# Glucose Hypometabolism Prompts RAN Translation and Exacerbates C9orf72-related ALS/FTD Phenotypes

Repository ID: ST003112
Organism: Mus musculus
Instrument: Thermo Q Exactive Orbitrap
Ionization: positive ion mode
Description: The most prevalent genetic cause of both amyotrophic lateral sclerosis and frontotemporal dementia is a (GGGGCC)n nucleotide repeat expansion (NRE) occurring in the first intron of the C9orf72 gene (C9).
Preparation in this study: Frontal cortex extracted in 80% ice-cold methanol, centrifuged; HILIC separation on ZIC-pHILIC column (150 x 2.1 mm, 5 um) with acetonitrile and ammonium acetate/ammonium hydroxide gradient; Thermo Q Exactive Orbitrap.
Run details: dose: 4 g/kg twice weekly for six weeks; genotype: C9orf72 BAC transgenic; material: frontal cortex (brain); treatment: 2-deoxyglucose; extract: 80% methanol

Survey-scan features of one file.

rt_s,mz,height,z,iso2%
501,104.111,1.3e6,-,-
501,219.097,8.7e5,-,-
506,229.154,6.7e5,1,-
507,162.112,1.3e7,-,-
509,160.133,6.1e6,-,-
511,371.149,7.0e6,1,1
511,349.168,3.4e6,1,-
511,247.078,2.6e6,1,-
511,170.092,1.5e6,-,-
512,123.055,1.4e6,-,-
512,104.070,7.6e5,1,-
512,146.081,6.8e5,1,-
513,162.112,2.6e8,1,1
513,160.133,2.2e7,1,1
513,130.159,1.2e6,-,-
513,81.045,1.1e6,-,-
513,163.109,9.3e5,-,-
513,247.165,6.6e5,-,-
514,146.117,2.5e7,1,-
515,168.101,6.0e6,1,-
518,104.107,3.4e8,1,-
518,105.110,2.1e7,1,-
518,265.211,2.1e6,1,-
518,270.201,1.5e6,1,-
518,207.206,1.4e6,-,-
520,104.103,2.3e6,-,-
520,105.104,1.2e6,1,-
520,104.111,8.7e5,-,-
522,211.068,2.0e6,1,-
523,189.086,2.8e6,1,-
523,104.104,1.4e6,-,-
523,81.045,9.2e5,-,-
524,86.096,2.5e6,-,-
525,265.111,6.9e5,-,-
526,181.028,4.3e6,-,-
526,222.054,2.2e6,1,-
526,136.075,1.5e6,-,-
526,148.113,9.2e5,-,-
528,182.081,1.4e7,1,-
528,86.096,5.2e6,1,-
528,165.054,1.3e6,1,-
528,114.091,1.1e6,-,-
529,194.113,2.1e6,1,2
530,81.045,1.0e6,-,-
530,241.049,1.0e6,-,-
531,122.081,5.1e7,1,-
531,161.092,4.2e6,1,1
531,123.084,2.3e6,-,-
531,114.091,1.1e6,-,-
538,185.064,4.7e6,1,1
538,83.060,2.9e6,-,-
539,139.050,3.2e6,1,-
539,187.036,1.1e6,1,-
540,118.086,6.4e6,1,-
540,176.139,5.9e6,1,-
540,130.159,1.5e6,-,-
541,170.092,4.2e6,1,1
541,175.107,3.0e6,1,1
543,155.053,2.0e6,-,-
543,146.980,7.6e5,-,-
544,157.060,2.2e6,1,-
544,106.086,1.9e6,-,-
546,83.060,2.8e6,-,-
546,126.102,2.3e6,1,-
546,105.042,8.2e5,1,-
548,144.982,1.7e6,1,-
549,106.086,4.9e6,-,-
549,284.133,6.5e5,1,-
553,204.108,2.2e6,1,-
553,176.091,1.6e6,1,-
553,385.127,1.2e6,1,4
554,252.143,8.7e5,1,-
556,106.086,7.0e6,1,-
556,104.070,2.2e6,1,-
556,257.096,1.5e6,1,-
563,254.160,1.4e6,1,-
563,166.053,1.2e6,1,4
563,219.097,9.4e5,1,-
564,83.060,3.3e6,-,-
564,171.112,8.0e5,-,-
566,133.073,3.9e6,-,-
566,114.066,1.0e6,-,-
569,280.091,1.9e6,1,-
572,258.109,5.4e7,1,1
572,83.060,3.3e6,-,-
574,389.178,5.9e6,1,2
575,132.072,5.7e6,-,-
576,132.068,1.5e6,-,-
576,132.086,1.2e6,-,-
576,132.065,1.1e6,-,-
578,132.076,1.0e9,1,-
578,263.145,1.3e8,1,1
578,133.073,1.1e7,1,-
578,525.283,8.1e6,1,3
578,264.142,2.3e6,-,-
578,285.127,1.7e6,1,-
578,656.352,1.2e6,1,-
578,787.421,6.8e5,1,-
579,133.079,4.4e7,1,1
579,136.047,9.6e5,-,-
581,90.055,6.4e6,-,-
581,154.058,4.0e6,1,-
581,132.083,2.9e6,-,-
581,394.214,9.5e5,1,-
581,263.160,6.8e5,-,-
581,132.036,6.4e5,-,-
581,170.032,6.4e5,-,-
582,129.066,9.4e6,-,-
582,416.196,1.1e6,1,-
585,114.066,1.5e7,1,-
585,132.061,7.7e5,-,-
585,132.092,7.3e5,-,-
585,132.090,7.2e5,-,-
587,129.066,1.2e7,1,-
587,120.065,3.6e6,-,-
588,230.095,2.0e6,1,6
588,276.143,6.6e5,1,-
589,90.055,1.4e7,1,1
589,190.129,7.6e5,-,-
590,217.129,1.7e6,1,-
590,361.163,7.0e5,-,-
590,260.134,7.0e5,1,-
591,120.065,8.4e6,1,-
591,104.107,1.5e6,-,-
593,83.060,3.4e6,-,-
595,132.100,6.3e5,-,-
596,262.127,8.8e5,-,-
598,146.092,9.2e6,1,-
599,144.982,1.6e6,-,-
599,254.160,1.2e6,1,-
600,189.123,1.3e6,1,-
601,132.072,1.8e6,-,-
601,132.101,6.6e5,-,-
604,104.070,5.4e6,-,-
604,144.982,2.1e6,1,45
604,247.057,1.5e6,1,-
604,110.027,9.1e5,-,-
605,248.112,1.9e6,1,-
606,248.171,1.4e6,1,-
607,156.076,2.4e7,1,-
607,169.058,3.8e6,1,-
607,84.044,7.8e5,-,-
607,345.077,6.4e5,1,-
608,176.102,6.7e6,1,-
608,87.044,5.5e6,-,-
608,128.017,9.1e5,-,-
608,110.071,7.8e5,1,-
610,128.070,2.4e6,-,-
611,143.048,3.1e6,-,-
611,101.071,3.0e6,1,-
611,81.045,1.0e6,-,-
612,87.044,1.3e7,-,-
612,86.060,1.1e7,1,-
612,84.044,4.3e6,1,-
613,147.067,2.5e6,-,-
613,147.085,1.8e6,-,-
613,147.089,7.8e5,-,-
614,131.053,1.0e7,1,-
614,126.016,9.5e5,-,-
616,147.076,8.0e8,1,1
616,130.049,2.0e8,1,1
616,171.076,2.3e7,1,-
616,148.073,6.3e6,1,-
616,293.144,3.3e6,1,-
616,668.187,1.1e6,1,9
617,543.173,2.8e6,1,8
617,105.067,8.6e5,-,-
618,104.070,2.2e8,1,-
618,522.119,6.4e6,1,14
618,128.070,3.8e6,1,-
618,272.090,3.7e6,1,6
618,147.081,3.3e6,-,-
618,126.016,1.7e6,-,-
618,397.104,1.4e6,1,14
618,500.167,8.5e5,1,-
618,793.201,6.6e5,1,-
618,147.062,6.4e5,-,-
619,87.044,1.6e7,1,-
619,86.060,1.5e7,1,-
619,143.048,1.1e7,1,4
619,83.060,2.7e6,-,-
619,229.084,2.3e6,1,8
619,647.133,2.2e6,1,26
619,772.147,1.0e6,1,25
619,604.127,6.7e5,1,12
619,127.086,6.2e5,-,-
620,126.022,2.4e8,1,5
620,167.048,2.3e7,1,4
620,251.036,1.9e7,1,8
620,105.074,1.0e7,1,-
620,376.050,2.5e6,1,20
620,127.021,1.8e6,-,-
620,104.074,1.7e6,-,-
620,479.113,1.4e6,1,16
620,127.019,9.8e5,-,-
621,501.064,1.3e6,-,-
621,108.011,7.7e5,-,-
623,126.017,1.5e6,-,-
623,148.003,9.6e5,-,-
624,86.060,1.2e7,-,-
625,104.070,1.7e8,-,-
625,310.112,2.8e6,1,3
625,274.091,7.7e5,1,-
625,292.101,6.3e5,1,-
626,170.057,1.1e6,-,-
627,163.132,4.0e6,-,-
627,83.060,2.7e6,-,-
627,132.101,8.2e5,-,-
628,114.091,1.3e6,-,-
628,76.039,8.6e5,-,-
630,123.055,1.4e6,1,-
633,118.061,6.1e6,1,-
633,133.060,5.4e6,1,-
633,104.107,8.4e5,1,-
634,227.113,3.5e7,1,1
634,76.039,2.6e6,1,-
634,246.155,1.8e6,1,8
634,664.114,1.1e6,1,6
636,210.087,9.1e5,1,-
637,144.982,2.5e6,1,45
637,266.122,7.9e5,1,-
638,233.112,1.5e6,1,-
639,216.062,1.4e7,1,1
641,114.091,1.3e6,-,-
641,238.044,1.1e6,1,-
642,83.060,3.2e6,-,-
642,130.159,1.5e6,-,-
644,399.143,6.1e6,1,4
645,261.143,6.9e6,1,1
647,241.129,6.1e7,1,1
647,156.076,3.5e7,1,-
647,223.118,2.0e6,1,-
647,110.071,1.5e6,1,-
647,242.126,7.7e5,-,-
647,224.102,6.6e5,1,-
648,212.094,1.6e7,1,4
648,106.050,1.4e7,1,1
648,176.102,1.3e7,1,1
648,159.076,3.2e6,1,-
648,194.048,7.5e5,1,-
649,426.046,2.7e6,1,-
649,118.086,1.4e6,1,-
649,309.128,1.2e6,1,-
650,83.060,3.5e6,-,-
650,130.159,1.3e6,1,-
650,637.133,7.1e5,1,8
651,559.156,3.4e6,1,4
652,262.049,1.8e7,-,-
652,114.091,1.3e6,-,-
654,184.064,2.7e6,-,-
654,118.086,1.2e6,-,-
654,591.101,1.1e6,1,-
654,124.999,7.8e5,-,-
654,184.059,7.0e5,-,-
655,136.061,2.1e6,1,-
656,184.073,4.1e8,1,1
656,348.069,8.3e7,1,2
656,531.134,1.4e7,1,4
656,114.066,2.2e6,-,-
656,185.070,1.4e6,-,-
656,263.053,6.3e5,-,-
657,367.138,8.5e6,1,2
657,163.132,3.9e6,-,-
657,695.130,1.8e6,1,6
657,370.051,9.0e5,1,-
658,184.080,1.9e6,-,-
658,206.054,8.9e5,-,-
661,83.060,3.5e6,-,-
662,130.159,1.2e6,-,-
663,232.128,1.2e7,1,1
664,104.070,4.4e6,-,-
666,491.155,1.4e6,1,-
666,655.151,6.8e5,1,-
668,308.090,1.2e8,1,4
668,615.172,1.9e6,1,12
669,179.048,9.1e5,1,-
670,144.982,1.0e6,-,-
670,308.108,7.6e5,-,-
672,102.055,7.5e5,-,-
673,118.086,1.3e6,1,-
673,84.044,1.1e6,-,-
673,175.071,7.1e5,-,-
676,330.072,3.8e6,1,4
676,245.112,1.1e6,1,-
676,206.151,1.0e6,2,-
676,346.046,6.3e5,1,-
677,148.053,3.9e6,-,-
680,148.060,8.0e8,1,1
680,130.049,8.4e7,1,1
680,102.055,1.1e7,1,-
680,171.076,9.8e6,1,-
680,84.044,6.8e6,1,-
680,131.053,4.4e6,1,-
680,149.057,2.9e6,-,-
680,189.086,9.8e5,-,-
681,131.033,9.3e5,-,-
682,148.068,2.0e6,1,32
682,132.101,1.1e6,-,-
683,137.070,2.6e6,-,-
683,114.066,2.0e6,-,-
683,148.071,7.7e5,-,-
686,134.044,1.4e6,-,-
686,114.091,1.2e6,-,-
687,137.070,2.7e6,1,-
687,157.079,6.5e5,-,-
688,489.113,3.5e6,1,4
688,304.113,8.3e5,1,-
688,144.065,7.8e5,-,-
689,162.075,6.0e6,1,-
692,156.076,9.3e6,-,-
692,144.102,1.1e6,-,-
693,232.139,6.6e5,-,-
693,406.144,6.4e5,1,-
694,134.044,5.9e7,1,2
695,259.091,1.3e6,1,-
696,212.094,1.4e7,1,4
696,116.034,4.6e6,1,-
696,88.039,4.2e6,1,-
696,175.071,2.3e6,1,-
696,157.060,1.7e6,1,-
696,289.149,1.3e6,1,-
696,74.023,8.2e5,-,-
696,134.050,6.6e5,-,-
696,392.128,6.3e5,1,-
699,276.118,5.9e7,1,1
699,231.097,1.9e6,1,-
700,233.149,5.0e7,1,1
700,144.101,3.4e6,1,-
700,83.060,3.2e6,-,-
700,114.066,1.4e6,-,-
700,408.088,8.2e5,1,-
700,298.100,7.7e5,-,-
700,148.079,7.3e5,-,-
701,249.062,6.4e5,1,-
702,275.051,2.5e6,1,-
702,303.129,7.7e5,1,-
702,310.112,7.6e5,1,-
703,260.196,6.7e6,1,1
703,205.081,2.8e6,1,-
703,332.155,1.0e6,1,10
705,190.070,2.5e6,1,-
705,256.092,1.7e6,1,-
706,114.091,1.4e6,-,-
706,212.052,1.1e6,1,-
707,156.076,7.2e6,-,-
708,142.026,5.2e7,1,1
708,283.044,5.6e6,1,2
708,424.063,1.1e6,1,-
708,164.008,7.3e5,-,-
711,380.122,1.3e6,1,4
711,277.138,1.0e6,1,-
711,262.102,7.7e5,1,-
714,384.113,4.4e6,1,2
714,118.086,1.4e6,-,-
716,247.128,7.4e5,1,-
716,231.026,6.6e5,-,-
720,235.091,1.3e6,1,-
720,209.020,1.1e6,1,-
720,116.034,7.0e5,-,-
722,176.055,3.3e7,-,-
722,83.060,3.0e6,-,-
722,223.074,2.8e6,1,4
722,560.077,2.2e6,1,5
722,171.112,2.1e6,-,-
722,149.063,1.4e6,-,-
722,191.010,8.7e5,1,-
723,134.044,1.2e7,1,1
723,220.003,7.4e5,-,-
724,105.042,2.0e6,1,-
724,351.102,6.7e5,1,-
725,198.037,5.6e7,1,1
725,176.055,3.5e7,1,1
725,158.044,6.3e6,1,-
725,373.084,3.1e6,1,2
725,104.070,2.7e6,-,-
725,239.063,2.5e6,1,-
725,214.010,2.4e6,1,7
725,88.039,1.0e6,-,-
725,116.034,8.7e5,-,-
725,234.076,6.6e5,-,-
729,171.112,2.3e6,-,-
729,325.042,1.3e6,1,-
732,242.641,6.6e5,-,-
734,233.112,2.9e6,1,1
734,205.154,6.7e5,1,-
735,428.035,4.1e6,1,3
736,335.072,6.4e5,1,-
737,447.066,2.3e6,1,3
740,151.625,3.6e6,2,-
740,175.144,9.6e5,1,-
741,608.087,1.2e6,1,6
743,349.053,5.1e6,1,2
743,137.045,1.3e6,1,-
747,204.086,9.7e6,1,1
747,186.075,2.6e6,1,-
747,138.055,1.2e6,1,-
752,144.982,1.9e6,1,43
752,248.052,7.0e5,-,-
754,324.058,1.2e6,1,2
758,203.150,6.6e5,1,-
